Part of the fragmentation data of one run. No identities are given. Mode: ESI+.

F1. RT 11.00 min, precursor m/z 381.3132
VERY STRONG (above 70% of base peak) | 154.128,226.955,238.987,379.210,379.294
STRONG (30-70%) | 107.005,337.248,377.414,377.715
MEDIUM (10-30%) | 316.723

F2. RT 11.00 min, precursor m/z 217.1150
VERY STRONG (above 70% of base peak) | 129.983

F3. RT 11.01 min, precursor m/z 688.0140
VERY STRONG (above 70% of base peak) | 685.443,686.430
STRONG (30-70%) | 226.949,301.216,311.293,327.083,329.246,372.164,448.379,525.404,549.482,560.469,600.327,618.457,619.496,676.552,678.500,685.499

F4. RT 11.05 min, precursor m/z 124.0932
VERY STRONG (above 70% of base peak) | 122.095
STRONG (30-70%) | 107.072
MEDIUM (10-30%) | 106.060,108.074,121.087

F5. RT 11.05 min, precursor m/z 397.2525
VERY STRONG (above 70% of base peak) | 329.244
MEDIUM (10-30%) | 117.070,197.057,232.071,240.096,266.096,296.295,311.289,327.231,330.252,368.113,395.227,395.354
WEAK (below 10%) | 326.198

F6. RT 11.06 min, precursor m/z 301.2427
VERY STRONG (above 70% of base peak) | 156.138,241.241,285.288,299.196
STRONG (30-70%) | 285.261,299.110

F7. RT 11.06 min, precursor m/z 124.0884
VERY STRONG (above 70% of base peak) | 122.095
MEDIUM (10-30%) | 106.060,107.071,120.080,122.116,124.086

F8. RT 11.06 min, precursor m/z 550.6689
VERY STRONG (above 70% of base peak) | 298.348
STRONG (30-70%) | 296.332,299.354,401.222,547.440,547.473,547.519
MEDIUM (10-30%) | 264.203,283.325,352.194,387.296,391.328,393.271,481.395,485.118,493.454,548.456,548.521

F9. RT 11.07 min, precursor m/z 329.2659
VERY STRONG (above 70% of base peak) | 327.227
STRONG (30-70%) | 263.085,268.261,310.233
MEDIUM (10-30%) | 285.284

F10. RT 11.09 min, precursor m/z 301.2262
VERY STRONG (above 70% of base peak) | 185.885,299.109
STRONG (30-70%) | 211.059,229.037,299.197

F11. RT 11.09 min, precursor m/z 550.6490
VERY STRONG (above 70% of base peak) | 298.350
STRONG (30-70%) | 243.052,296.325,299.347,329.234,403.321,447.388,452.271,479.368,485.393,548.422

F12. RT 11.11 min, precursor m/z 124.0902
VERY STRONG (above 70% of base peak) | 122.096
WEAK (below 10%) | 106.062,107.070,120.077,121.078

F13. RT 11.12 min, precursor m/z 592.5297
VERY STRONG (above 70% of base peak) | 589.491
STRONG (30-70%) | 448.315,525.275
MEDIUM (10-30%) | 174.082,267.010,307.314,317.194,380.427,453.148,459.383,586.902,589.447,590.431,590.466,590.532,590.596
WEAK (below 10%) | 264.232,265.969

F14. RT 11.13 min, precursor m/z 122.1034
VERY STRONG (above 70% of base peak) | 104.049,118.069,120.082

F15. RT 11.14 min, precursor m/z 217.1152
VERY STRONG (above 70% of base peak) | 176.112
STRONG (30-70%) | 164.813

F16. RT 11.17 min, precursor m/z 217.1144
VERY STRONG (above 70% of base peak) | 179.042

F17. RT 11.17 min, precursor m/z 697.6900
VERY STRONG (above 70% of base peak) | 309.281,311.292
STRONG (30-70%) | 340.335,430.932,631.423,633.510,646.927,677.929
MEDIUM (10-30%) | 125.096,181.045,252.875,271.072,279.926,312.301,564.338,627.136,629.580,694.623

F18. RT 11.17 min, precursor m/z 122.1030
VERY STRONG (above 70% of base peak) | 92.046,106.065,107.073

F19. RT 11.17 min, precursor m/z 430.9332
VERY STRONG (above 70% of base peak) | 226.947
STRONG (30-70%) | 141.160,158.968,195.154,311.296,311.943,312.297,345.242,362.922,365.297,369.248,411.389,429.174,429.240,429.320
MEDIUM (10-30%) | 224.024,309.708,311.725

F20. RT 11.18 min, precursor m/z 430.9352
VERY STRONG (above 70% of base peak) | 226.947
STRONG (30-70%) | 111.119,362.929,428.366
MEDIUM (10-30%) | 90.972,227.958,294.947,311.299,312.298,314.387,363.933,397.243,428.457,429.318
WEAK (below 10%) | 158.963

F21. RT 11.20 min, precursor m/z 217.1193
VERY STRONG (above 70% of base peak) | 150.980
STRONG (30-70%) | 215.050

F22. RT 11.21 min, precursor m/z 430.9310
VERY STRONG (above 70% of base peak) | 226.952
STRONG (30-70%) | 158.960,267.268,311.300,415.147,428.350,429.317
MEDIUM (10-30%) | 81.941,255.979,363.296
WEAK (below 10%) | 312.291

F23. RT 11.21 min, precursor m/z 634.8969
VERY STRONG (above 70% of base peak) | 311.298,632.784
STRONG (30-70%) | 127.111,284.294,312.294,329.238,364.226,467.427,491.414,495.458,498.898,631.581,632.440
MEDIUM (10-30%) | 283.263,330.246,381.297,465.223,499.919

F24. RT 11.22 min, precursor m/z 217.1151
VERY STRONG (above 70% of base peak) | 215.091

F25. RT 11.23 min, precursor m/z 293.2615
VERY STRONG (above 70% of base peak) | 160.137
STRONG (30-70%) | 140.112,158.965,226.954,273.215,291.169
MEDIUM (10-30%) | 293.257

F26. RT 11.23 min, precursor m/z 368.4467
VERY STRONG (above 70% of base peak) | 301.215
STRONG (30-70%) | 112.076,184.886,233.151,302.210,329.245
MEDIUM (10-30%) | 304.249,366.847

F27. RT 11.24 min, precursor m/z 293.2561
VERY STRONG (above 70% of base peak) | 160.134
STRONG (30-70%) | 158.963
MEDIUM (10-30%) | 259.131
WEAK (below 10%) | 152.888

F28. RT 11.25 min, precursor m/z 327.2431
VERY STRONG (above 70% of base peak) | 158.960,325.211,327.242
STRONG (30-70%) | 199.841,201.241,201.764,289.149,325.275
MEDIUM (10-30%) | 272.301

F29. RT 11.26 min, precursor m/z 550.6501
VERY STRONG (above 70% of base peak) | 298.359,330.242,416.965,548.464
STRONG (30-70%) | 261.152,355.284,400.031,415.309,465.244,481.259,483.239,548.604,549.126

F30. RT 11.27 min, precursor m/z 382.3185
VERY STRONG (above 70% of base peak) | 301.216
STRONG (30-70%) | 329.241,378.976

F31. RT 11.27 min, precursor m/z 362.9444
VERY STRONG (above 70% of base peak) | 226.954
MEDIUM (10-30%) | 158.963,160.968,285.004,297.068,305.161,360.101,360.127,361.110
WEAK (below 10%) | 361.147

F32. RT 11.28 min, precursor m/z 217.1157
VERY STRONG (above 70% of base peak) | 158.967
MEDIUM (10-30%) | 170.774

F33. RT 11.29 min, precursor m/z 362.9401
VERY STRONG (above 70% of base peak) | 158.962
MEDIUM (10-30%) | 226.954,332.121,341.006,344.328,361.117,361.147,361.181
WEAK (below 10%) | 360.104,361.280

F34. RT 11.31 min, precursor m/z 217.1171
VERY STRONG (above 70% of base peak) | 175.139,186.137,215.093
MEDIUM (10-30%) | 102.940,174.886

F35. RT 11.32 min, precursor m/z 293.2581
VERY STRONG (above 70% of base peak) | 158.963,160.132

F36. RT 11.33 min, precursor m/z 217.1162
VERY STRONG (above 70% of base peak) | 133.100

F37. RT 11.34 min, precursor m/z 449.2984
VERY STRONG (above 70% of base peak) | 381.302
STRONG (30-70%) | 257.046,425.331
MEDIUM (10-30%) | 243.052,269.109,362.931,382.308,383.303,435.241,446.379,447.385
WEAK (below 10%) | 149.964,342.061

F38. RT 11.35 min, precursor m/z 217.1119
VERY STRONG (above 70% of base peak) | 104.008,214.863
STRONG (30-70%) | 158.907,215.085

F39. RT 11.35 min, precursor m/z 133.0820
VERY STRONG (above 70% of base peak) | 84.885,105.042,106.064,131.063
STRONG (30-70%) | 92.049,117.040,118.054

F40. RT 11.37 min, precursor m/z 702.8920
VERY STRONG (above 70% of base peak) | 226.949
STRONG (30-70%) | 430.908,566.878,669.497
MEDIUM (10-30%) | 158.960,362.921,386.989,424.252,454.978,461.178,498.908,543.474,560.541,634.895,669.198,669.642,670.950,699.581

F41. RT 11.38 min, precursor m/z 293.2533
VERY STRONG (above 70% of base peak) | 160.131
STRONG (30-70%) | 113.087,158.965,226.951

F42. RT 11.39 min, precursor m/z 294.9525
VERY STRONG (above 70% of base peak) | 226.954
STRONG (30-70%) | 293.240
MEDIUM (10-30%) | 112.107,124.111,142.123,160.133,226.990,227.956

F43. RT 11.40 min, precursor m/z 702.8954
VERY STRONG (above 70% of base peak) | 226.951
STRONG (30-70%) | 301.220,362.931,430.916,566.883,605.874
MEDIUM (10-30%) | 158.962,206.090,243.936,321.028,329.251,442.300,565.508,567.897,575.397,634.869,699.480,700.531

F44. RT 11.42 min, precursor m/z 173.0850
VERY STRONG (above 70% of base peak) | 173.076

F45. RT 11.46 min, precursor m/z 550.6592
VERY STRONG (above 70% of base peak) | 158.967,298.348
STRONG (30-70%) | 120.990,226.951,287.083,415.323,485.285,548.517,548.592,548.685
MEDIUM (10-30%) | 487.699,547.469
WEAK (below 10%) | 531.713

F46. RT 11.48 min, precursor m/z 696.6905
VERY STRONG (above 70% of base peak) | 311.296
STRONG (30-70%) | 649.897,670.804
MEDIUM (10-30%) | 252.962,270.000,301.214,312.278,313.320,329.238,459.308,465.224,485.794,551.443,656.452,693.126,693.486,693.566,694.466

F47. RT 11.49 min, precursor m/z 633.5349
VERY STRONG (above 70% of base peak) | 226.950
STRONG (30-70%) | 261.131,270.985,283.273,329.247,362.934,389.855,430.918,430.966,497.383,498.906,566.892,620.953,630.650,631.110,631.584
MEDIUM (10-30%) | 354.331,518.400

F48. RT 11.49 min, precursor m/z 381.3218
VERY STRONG (above 70% of base peak) | 158.962,226.948,311.301,315.108,341.184,379.169
STRONG (30-70%) | 316.186,379.210

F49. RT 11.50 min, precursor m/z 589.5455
VERY STRONG (above 70% of base peak) | 135.007,427.223,566.363,587.557
STRONG (30-70%) | 226.980,282.286,401.933,408.216,453.335,456.858,456.927,457.331,472.899,493.123,521.221,587.415,587.448,588.022

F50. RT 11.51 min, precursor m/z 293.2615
VERY STRONG (above 70% of base peak) | 226.949
STRONG (30-70%) | 158.961
MEDIUM (10-30%) | 160.134,161.138,225.149,227.957,228.960,275.160,291.166
WEAK (below 10%) | 226.986

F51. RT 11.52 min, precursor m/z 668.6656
VERY STRONG (above 70% of base peak) | 311.294
STRONG (30-70%) | 666.637
MEDIUM (10-30%) | 226.956,283.262,284.268,289.099,309.261,312.306,339.330,430.908,466.224,491.926,498.914,566.881,601.141,619.510,647.661,665.516

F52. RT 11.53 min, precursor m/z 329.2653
VERY STRONG (above 70% of base peak) | 153.054,183.100,263.164,286.274,310.094,313.213,327.151,327.230,327.274
STRONG (30-70%) | 259.157

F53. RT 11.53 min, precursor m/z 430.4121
VERY STRONG (above 70% of base peak) | 226.951
STRONG (30-70%) | 151.047,311.293
MEDIUM (10-30%) | 158.960,160.969,294.937,337.314,361.206,364.332,382.281,391.214,427.296,428.300,428.346,428.379
WEAK (below 10%) | 228.924

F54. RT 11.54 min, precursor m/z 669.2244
VERY STRONG (above 70% of base peak) | 283.262,284.266
STRONG (30-70%) | 294.944,311.294,601.199,618.900,665.335,665.715,666.636,666.804,667.133,667.638
MEDIUM (10-30%) | 224.973,285.107,312.291,358.963,400.908,498.896

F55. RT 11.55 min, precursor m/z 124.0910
VERY STRONG (above 70% of base peak) | 122.095
MEDIUM (10-30%) | 122.060
WEAK (below 10%) | 103.953,106.059,119.961,121.966,122.139

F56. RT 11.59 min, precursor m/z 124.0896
VERY STRONG (above 70% of base peak) | 122.095
MEDIUM (10-30%) | 107.070,121.084,124.088
WEAK (below 10%) | 94.024,106.066

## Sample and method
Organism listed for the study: Homo sapiens
Acquired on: maXis
Title: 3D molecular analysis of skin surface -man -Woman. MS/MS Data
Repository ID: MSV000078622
